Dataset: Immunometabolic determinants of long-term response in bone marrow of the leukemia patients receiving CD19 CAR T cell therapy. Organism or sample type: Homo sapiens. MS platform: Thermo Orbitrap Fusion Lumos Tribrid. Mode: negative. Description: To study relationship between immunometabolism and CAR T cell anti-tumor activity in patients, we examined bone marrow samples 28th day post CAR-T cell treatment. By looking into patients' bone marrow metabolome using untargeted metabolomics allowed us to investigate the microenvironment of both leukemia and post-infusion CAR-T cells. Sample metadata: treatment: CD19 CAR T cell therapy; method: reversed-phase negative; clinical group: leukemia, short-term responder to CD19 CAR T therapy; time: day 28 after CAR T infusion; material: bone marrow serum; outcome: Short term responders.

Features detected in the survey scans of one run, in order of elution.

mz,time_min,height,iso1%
217.866,2.17,4.8e5,-
265.851,2.17,2.1e5,-
221.843,2.18,3.4e5,-
135.902,2.18,2.2e5,-
222.992,2.22,5.8e5,8
227.895,2.22,1.9e5,-
199.805,2.23,7.7e5,-
229.902,2.26,3.6e5,-
171.028,2.26,2.6e5,-
227.905,2.27,5.8e5,-
210.973,2.27,4.8e5,-
247.963,2.27,4.5e5,-
267.073,2.27,2.7e5,10
190.905,2.30,2.6e5,-
188.002,2.38,4.7e5,-
181.037,2.39,2.9e5,-
229.874,2.40,2.5e5,-
352.854,2.40,2.0e5,-
207.931,2.41,7.7e5,-
215.869,2.41,7.2e5,-
188.908,2.41,6.3e5,-
144.067,2.53,2.7e5,-
219.078,2.55,2.3e5,-
182.046,2.56,2.2e5,-
171.028,2.61,1.1e6,6
297.010,2.61,8.1e5,11
229.069,2.61,7.7e5,9
259.999,2.61,6.8e5,-
271.999,2.61,6.6e5,13
247.963,2.61,6.0e5,5
185.963,2.61,3.9e5,-
232.998,2.61,3.8e5,7
258.974,2.61,2.6e5,-
202.965,2.61,2.5e5,-
222.989,2.61,2.2e5,-
219.009,2.61,1.8e5,-
231.046,2.61,1.8e5,-
103.040,2.61,8.0e5,5
284.973,2.61,5.6e5,9
227.905,2.61,4.7e5,-
160.999,2.61,3.7e5,-
229.902,2.61,3.2e5,-
271.010,2.61,2.4e5,-
288.950,2.61,2.1e5,-
182.978,2.61,1.8e5,-
209.977,2.61,1.8e5,-
217.866,2.72,3.6e5,-
265.851,2.72,1.8e5,-
205.840,2.73,7.3e5,-
207.837,2.73,6.8e5,-
319.067,2.77,2.5e5,16
209.834,2.80,2.2e5,-
215.869,2.82,6.1e5,-
146.939,2.82,3.8e5,-
173.037,2.94,6.7e5,6
129.011,2.94,3.2e5,-
181.037,3.04,3.6e5,9
315.864,3.08,4.1e5,12
114.952,3.46,8.1e5,-
171.941,3.72,2.5e5,-
190.929,3.73,4.4e5,-
165.042,3.81,2.5e5,-
365.136,3.87,2.8e5,19
183.028,4.02,2.4e5,-
268.978,4.05,2.9e5,-
170.833,4.05,1.8e5,-
121.044,4.16,2.9e5,-
439.090,4.18,8.2e5,18
164.072,4.18,7.5e5,-
438.087,4.18,7.3e5,-
233.063,4.18,5.4e5,10
368.996,4.18,4.3e5,18
291.019,4.18,4.0e5,16
430.077,4.18,3.8e5,-
295.033,4.18,3.5e5,11
317.017,4.18,3.2e5,-
232.059,4.18,3.2e5,-
292.011,4.18,2.8e5,-
308.985,4.18,2.3e5,-
290.015,4.18,2.3e5,-
431.081,4.18,2.0e5,31
367.993,4.18,2.0e5,-
316.015,4.18,1.9e5,-
506.075,4.18,1.8e5,-
293.014,4.19,5.1e5,10
273.008,4.19,3.6e5,9
311.006,4.19,3.1e5,-
429.072,4.19,2.9e5,-
294.030,4.19,1.8e5,-
387.001,4.20,3.1e5,-
272.004,4.20,2.2e5,-
309.999,4.20,2.1e5,-
156.997,4.30,6.5e5,7
121.044,4.38,2.8e5,-
217.866,4.46,2.4e5,-
188.908,4.85,6.0e5,-
144.942,4.85,3.0e5,-
116.947,4.86,2.3e5,-
215.869,4.90,3.7e5,-
202.913,4.91,4.9e5,-
